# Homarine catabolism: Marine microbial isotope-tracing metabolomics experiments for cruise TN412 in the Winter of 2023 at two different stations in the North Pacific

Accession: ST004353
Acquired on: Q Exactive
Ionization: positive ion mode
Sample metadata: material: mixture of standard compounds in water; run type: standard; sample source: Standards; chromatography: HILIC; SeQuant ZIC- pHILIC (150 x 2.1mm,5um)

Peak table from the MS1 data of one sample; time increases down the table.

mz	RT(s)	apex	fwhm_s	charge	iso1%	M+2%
161.542	658	4.1e4	10	-	-	-
125.108	658	4.1e4	25	-	-	-
157.097	658	4.1e4	35	-	-	-
315.158	658	3.5e4	5	-	-	-
410.103	659	1.1e5	7	-	-	-
60.058	659	6.3e4	18	-	-	-
134.081	659	5.4e4	13	-	-	-
251.985	659	5.1e4	37	-	-	-
240.053	659	4.6e4	6	-	-	-
268.067	660	1.1e5	14	-	-	-
304.992	660	5.1e4	19	-	-	-
198.185	660	4.6e4	38	-	-	-
162.612	660	4.6e4	9	-	-	-
135.102	660	4.6e4	46	-	-	-
89.060	660	3.8e4	18	-	-	-
85.029	661	1.5e5	14	-	-	-
73.029	661	1.4e5	11	-	-	-
284.044	661	1.0e5	15	-	-	-
204.053	661	5.7e4	14	-	-	-
91.042	661	5.1e4	30	-	-	-
131.034	661	3.6e4	7	-	-	-
308.134	662	2.0e5	10	1	19	-
142.050	662	1.0e5	13	-	-	-
532.440	662	5.2e4	28	-	-	-
391.174	663	2.2e5	18	-	-	-
305.030	663	2.0e5	11	-	-	-
128.071	663	1.7e5	13	-	-	-
475.081	663	1.7e5	14	-	-	-
266.124	663	1.6e5	13	-	-	-
236.113	663	1.6e5	15	-	-	-
96.045	663	1.1e5	18	-	-	-
484.156	663	9.0e4	9	-	-	-
447.081	663	8.4e4	7	-	-	-
114.055	663	8.3e4	18	-	-	-
306.026	663	8.0e4	19	-	-	-
216.095	663	6.4e4	38	-	-	-
406.132	663	6.4e4	12	-	-	-
110.097	663	5.4e4	36	-	-	-
226.107	663	5.1e4	13	-	-	-
112.175	663	3.7e4	5	-	-	-
126.055	664	1.3e5	13	-	-	-
113.110	664	1.2e5	22	-	-	-
187.060	664	8.7e4	7	-	-	-
469.063	664	7.3e4	8	-	-	-
289.015	664	6.0e4	15	-	-	-
356.989	664	5.4e4	42	-	-	-
313.176	664	4.8e4	12	-	-	-
116.107	664	4.6e4	60	-	-	-
422.097	664	4.3e4	9	-	-	-
491.045	664	3.8e4	5	-	-	-
63.064	664	3.1e4	30	-	-	-
261.121	665	7.0e4	25	-	-	-
215.088	665	5.5e4	17	-	-	-
245.096	665	4.7e4	51	-	-	-
142.086	665	4.3e4	56	-	-	-
428.114	666	7.8e4	14	-	-	-
97.029	666	4.5e4	13	-	-	-
300.075	666	4.1e4	7	-	-	-
383.218	666	3.8e4	7	-	-	-
84.045	667	1.6e5	31	-	-	-
280.092	667	7.9e4	10	-	-	-
60.058	667	7.0e4	15	-	-	-
430.067	667	6.5e4	17	-	-	-
244.118	667	5.0e4	26	-	-	-
104.107	667	4.7e4	15	-	-	-
336.326	667	4.6e4	30	-	-	-
370.963	667	3.0e4	5	-	-	-
208.118	668	1.4e5	10	-	-	-
290.048	668	9.0e4	18	-	-	-
219.086	668	6.9e4	12	-	-	-
497.063	668	5.1e4	7	-	-	-
105.045	668	4.8e4	36	-	-	-
95.019	668	4.4e4	8	-	-	-
236.081	668	3.0e4	7	-	-	-
269.035	668	3.9e4	27	-	-	-
201.076	669	1.2e5	11	-	-	-
139.988	669	4.1e4	23	-	-	-
178.986	669	3.2e4	24	-	-	-
111.805	669	3.2e4	21	-	-	-
243.095	670	1.1e5	13	-	-	-
173.081	670	8.5e4	15	-	-	-
218.043	670	8.4e4	15	-	-	-
225.073	670	3.7e4	11	-	-	-
192.095	670	3.2e4	5	-	-	-
381.148	671	9.6e4	10	-	-	-
176.092	672	8.3e4	18	-	-	-
72.045	672	5.1e4	19	-	-	-
236.149	672	3.9e4	12	-	-	-
412.057	672	2.7e4	5	-	-	-
167.107	673	3.5e4	24	-	-	-
257.267	673	3.4e4	19	-	-	-
269.994	673	3.1e4	12	-	-	-
239.031	673	2.8e4	11	-	-	-
305.069	674	6.9e4	6	-	-	-
182.027	674	4.0e4	9	-	-	-
92.071	674	3.4e4	17	-	-	-
299.052	674	2.8e4	7	-	-	-
111.117	674	2.6e4	15	-	-	-
97.017	675	4.7e4	16	-	-	-
180.062	675	3.7e4	9	-	-	-
226.180	675	3.3e4	19	-	-	-
355.934	675	3.3e4	23	-	-	-
396.395	675	3.3e4	6	-	-	-
324.077	675	3.2e4	14	-	-	-
193.095	676	1.4e5	19	-	-	-
375.117	676	8.7e4	10	-	-	-
159.996	676	3.2e4	6	-	-	-
198.005	676	3.1e4	8	-	-	-
370.046	677	8.6e4	10	-	-	-
126.055	677	7.6e4	9	-	-	-
204.010	677	4.7e4	14	-	-	-
140.107	677	3.3e4	27	-	-	-
116.002	677	3.0e4	14	-	-	-
219.987	678	3.9e4	10	-	-	-
139.076	678	3.2e4	11	-	-	-
199.181	678	3.0e4	21	-	-	-
209.069	678	2.7e4	11	-	-	-
112.421	679	3.6e4	27	-	-	-
204.054	679	3.1e4	13	-	-	-
172.097	679	2.8e4	20	-	-	-
290.034	679	2.7e4	22	-	-	-
96.045	679	6.1e4	5	-	-	-
437.112	679	4.1e4	6	-	-	-
132.076	679	2.8e4	5	-	-	-
117.102	680	1.9e5	4	-	-	-
85.077	680	1.7e5	4	-	-	-
103.087	680	1.5e5	5	-	-	-
140.082	680	1.2e5	4	-	-	-
144.102	680	9.8e4	10	-	-	-
139.050	680	8.6e4	4	-	-	-
117.066	680	7.3e4	6	-	-	-
100.087	680	7.2e4	5	-	-	-
113.071	680	6.9e4	5	-	-	-
101.108	680	6.9e4	16	-	-	-
141.114	680	6.5e4	13	-	-	-
125.108	680	5.9e4	5	-	-	-
186.076	680	5.6e4	4	-	-	-
382.130	680	4.8e4	15	-	-	-
132.102	680	4.0e4	7	-	-	-
84.081	680	3.4e4	19	-	-	-
128.082	680	3.2e4	8	-	-	-
507.160	680	3.2e4	8	-	-	-
136.950	680	2.9e4	17	-	-	-
140.959	680	2.9e4	6	-	-	-
206.102	680	2.8e4	13	-	-	-
374.903	681	3.2e4	20	-	-	-
256.166	681	3.1e4	21	-	-	-
166.065	681	3.1e4	11	-	-	-
340.348	681	3.0e4	10	-	-	-
145.061	682	4.0e4	10	-	-	-
452.881	682	4.0e4	20	-	-	-
485.177	682	3.3e4	11	-	-	-
171.138	682	3.2e4	24	-	-	-
169.122	682	2.7e4	20	-	-	-
330.085	682	2.6e4	8	-	-	-
411.989	682	2.6e4	6	-	-	-
113.109	683	1.3e5	5	-	-	-
290.064	683	8.8e4	13	-	-	-
290.269	683	3.8e4	21	-	-	-
185.053	683	3.6e4	6	-	-	-
186.953	683	3.1e4	19	-	-	-
96.045	684	9.0e4	8	-	-	-
294.952	684	7.9e4	26	-	-	-
212.033	684	6.7e4	31	-	-	-
120.972	684	6.2e4	16	-	-	-
137.984	684	6.0e4	17	-	-	-
186.944	684	5.9e4	18	-	-	-
163.076	684	4.0e4	17	-	-	-
166.975	684	3.7e4	17	-	-	-
78.956	684	3.6e4	22	-	-	-
274.057	684	3.2e4	15	-	-	-
262.129	685	2.2e5	4	-	-	-
117.103	685	2.1e5	4	-	-	-
103.087	685	2.0e5	5	-	-	-
85.077	685	1.6e5	5	-	-	-
140.082	685	1.1e5	6	-	-	-
234.918	685	1.1e5	8	-	-	-
117.066	685	9.5e4	4	-	-	-
168.946	685	9.3e4	4	-	-	-
60.058	685	6.7e4	10	-	-	-
99.092	685	6.6e4	4	-	-	-
202.922	685	6.2e4	21	-	-	-
130.123	685	5.7e4	8	-	-	-
168.069	685	5.0e4	13	-	-	-
183.161	685	4.1e4	25	-	-	-
170.129	685	3.6e4	12	-	-	-
126.092	685	3.6e4	24	-	-	-
82.066	685	3.0e4	24	-	-	-
174.113	685	2.7e4	11	-	-	-
162.929	686	8.1e4	20	-	-	-
144.928	686	6.5e4	17	-	-	-
291.068	686	4.4e4	19	-	-	-
463.196	686	4.4e4	19	-	-	-
115.095	686	3.9e4	12	-	-	-
207.018	686	2.7e4	20	-	-	-
144.138	686	2.7e4	18	-	-	-
180.073	687	7.5e4	10	-	-	-
152.047	687	4.3e4	37	-	-	-
230.916	687	2.8e4	16	-	-	-
401.124	687	2.6e4	9	-	-	-
